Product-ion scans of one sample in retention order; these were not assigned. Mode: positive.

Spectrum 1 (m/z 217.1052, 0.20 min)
84.9600:519 108.9620:562 126.9720:589 138.9727:273 144.9828:504 148.9869:188 154.9668:304 162.9931:999 172.9772:235 174.9653:193 182.9627:242 190.9883:372 192.9768:508 200.9740:269

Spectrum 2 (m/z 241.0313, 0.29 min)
82.9979:350 101.0080:999 113.0080:308 119.0182:751 127.0241:337 139.0235:909 143.0178:834 145.0337:415 157.0331:885 161.0284:334 175.0440:328 205.0553:682 223.0668:323 241.0320:297

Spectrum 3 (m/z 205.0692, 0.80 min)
115.0540:206 117.0579:147 118.0638:890 119.0643:70 130.0628:80 132.0796:213 142.0626:226 143.0723:588 144.0799:467 146.0584:999 147.0612:71 159.0910:167 170.0589:181 188.0717:78

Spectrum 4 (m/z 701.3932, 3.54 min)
644.0035:113 701.3931:999

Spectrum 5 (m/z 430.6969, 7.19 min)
80.9482:999 123.0397:267 138.9033:288 140.9029:168 196.8639:236

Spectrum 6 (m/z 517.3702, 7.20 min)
80.9477:72 123.0425:56 138.9075:48 164.0771:69 164.9234:92 197.0730:49 198.8598:113 209.0816:53 223.0981:51 517.3695:999

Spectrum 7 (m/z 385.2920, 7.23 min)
80.9483:52 121.0652:45 123.0412:117 137.0560:90 385.2927:999

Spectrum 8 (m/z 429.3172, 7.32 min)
80.9487:107 123.0406:45 138.9066:71 196.8631:120 263.1628:47 429.3175:999

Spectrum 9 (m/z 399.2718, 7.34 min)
95.0846:49 164.9230:95 179.0706:54 181.0854:51 209.0761:102 237.1135:53 399.2697:999

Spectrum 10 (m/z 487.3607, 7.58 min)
80.9492:32 123.0405:19 138.9071:34 197.0775:12 254.8231:16 256.8239:19 263.0466:44 264.0471:12 319.1095:76 320.1107:23 375.1712:126 376.1762:37 431.2369:19 487.3614:999

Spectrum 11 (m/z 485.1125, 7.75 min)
80.9472:90 123.0803:50 181.0807:65 195.1013:66 196.8629:71 209.0751:71 237.1091:85 253.1333:56 485.1125:999

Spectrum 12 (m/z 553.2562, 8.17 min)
80.9465:78 123.0400:64 179.0668:63 181.0843:71 196.8632:114 198.8576:64 205.0462:65 207.0947:62 211.0943:62 237.1077:72 267.1187:97 419.1853:107 550.6343:99 553.2564:999

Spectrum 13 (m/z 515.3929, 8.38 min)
80.9471:110 123.0403:93 135.0040:57 137.0601:58 181.0807:54 198.8627:42 209.0825:36 237.1076:63 251.0819:36 256.2639:135 283.2661:110 311.1421:41 513.5111:42 515.3912:999

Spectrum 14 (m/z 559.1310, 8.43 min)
80.9482:29 123.0407:46 138.9030:14 151.0753:14 181.0813:14 195.0959:38 198.8605:14 223.0915:16 237.1153:14 254.8230:17 301.0610:21 557.3779:16 559.1318:999

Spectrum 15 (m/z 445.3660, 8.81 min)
80.9481:109 83.0599:41 123.0405:91 237.1114:39 443.2748:36 443.3505:48 445.3639:999

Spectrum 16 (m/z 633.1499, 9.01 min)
123.0396:30 137.0554:12 179.0684:11 181.0848:16 184.8917:13 196.8619:12 197.0790:11 237.1089:11 251.1233:14 321.1671:11 356.0694:15 357.0731:14 358.0680:13 633.1494:999

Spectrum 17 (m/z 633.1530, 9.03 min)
80.9483:36 123.0402:126 137.0566:68 181.0810:53 195.1001:47 197.0783:71 198.8596:52 211.0941:83 237.1036:43 271.1160:61 277.1790:58 349.1633:40 631.4506:58 633.1518:999

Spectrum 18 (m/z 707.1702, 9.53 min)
123.0414:70 179.0698:47 181.0846:29 195.1031:48 196.8659:36 197.0746:37 211.0943:41 237.1065:53 258.8174:35 271.1200:34 327.1401:34 671.4199:29 705.4960:31 707.1682:999

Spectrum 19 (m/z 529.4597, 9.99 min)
80.9495:65 123.0418:104 137.0574:124 179.0677:88 197.0772:112 209.0773:103 235.0912:59 237.1084:59 239.0871:62 253.1014:65 267.1187:84 295.1454:63 527.4450:228 529.4603:999

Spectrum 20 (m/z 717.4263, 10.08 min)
137.0558:269 181.0832:118 197.0768:153 237.1096:182 254.8223:117 256.8179:169 323.1475:130 497.2808:200 669.4054:621 670.4124:999 671.4103:384 702.4001:219 715.5936:156 717.4285:237

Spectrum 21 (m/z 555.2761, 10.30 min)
123.0403:999 137.0573:403 181.0824:367 193.0831:370 195.0969:277 197.0771:246 209.0772:289 237.1086:738 251.1264:252 267.1202:346 295.1496:286 311.1434:286 553.2792:580 555.2808:315

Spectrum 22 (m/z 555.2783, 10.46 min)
123.0412:999 181.0818:557 193.0833:496 195.0970:556 197.0778:479 209.0767:406 223.0906:553 237.1080:850 251.1256:442 253.1026:409 295.1515:592 311.1450:398 323.1438:400 553.2932:496

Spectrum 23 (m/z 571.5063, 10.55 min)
123.0419:381 137.0577:139 165.0518:105 179.0679:110 181.0827:225 197.0764:162 209.0770:144 223.0927:144 235.1292:103 237.1071:137 295.1500:97 569.3098:164 569.4911:176 571.5057:999

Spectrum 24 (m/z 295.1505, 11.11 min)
90.9760:281 123.0420:253 137.0542:112 179.0657:940 180.0697:99 181.0809:129 195.0966:414 235.0923:410 235.1299:83 237.1086:999 238.1134:210 293.1330:352 293.1709:101 295.1512:193

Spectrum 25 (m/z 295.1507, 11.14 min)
90.9763:184 123.0411:208 137.0556:85 158.9631:92 179.0669:999 180.0719:91 195.0957:247 235.0920:203 235.1277:127 237.1083:692 238.1123:115 293.1351:303 293.1768:77 295.1524:293

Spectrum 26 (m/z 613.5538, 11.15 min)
123.0403:161 181.0818:106 195.0973:80 197.0770:91 216.9220:105 235.1305:67 237.1092:108 251.1252:75 253.1031:65 295.1487:76 311.1440:96 323.1499:66 611.3380:98 613.5531:999

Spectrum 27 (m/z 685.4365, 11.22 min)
685.4362:999

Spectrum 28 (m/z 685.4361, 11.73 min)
123.0409:88 137.0571:51 179.0686:46 181.0845:75 193.0827:42 195.0983:62 216.9215:99 226.9514:79 237.1094:90 251.1236:39 295.1509:51 683.3470:45 683.6381:62 685.4374:999

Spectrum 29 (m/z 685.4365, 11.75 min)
123.0412:106 158.9638:55 179.0679:54 181.0822:57 195.0972:55 197.0794:52 209.0769:63 216.9218:109 218.9177:51 226.9515:63 237.1075:104 267.1174:62 683.6354:107 685.4357:999

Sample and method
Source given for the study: fish gut microbiome
Acquired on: maXis
Method: maXis LC-MS/MS
Material: gut microbiome culture with seaweed
Study: Seaweed Digestion Cultures
Accession: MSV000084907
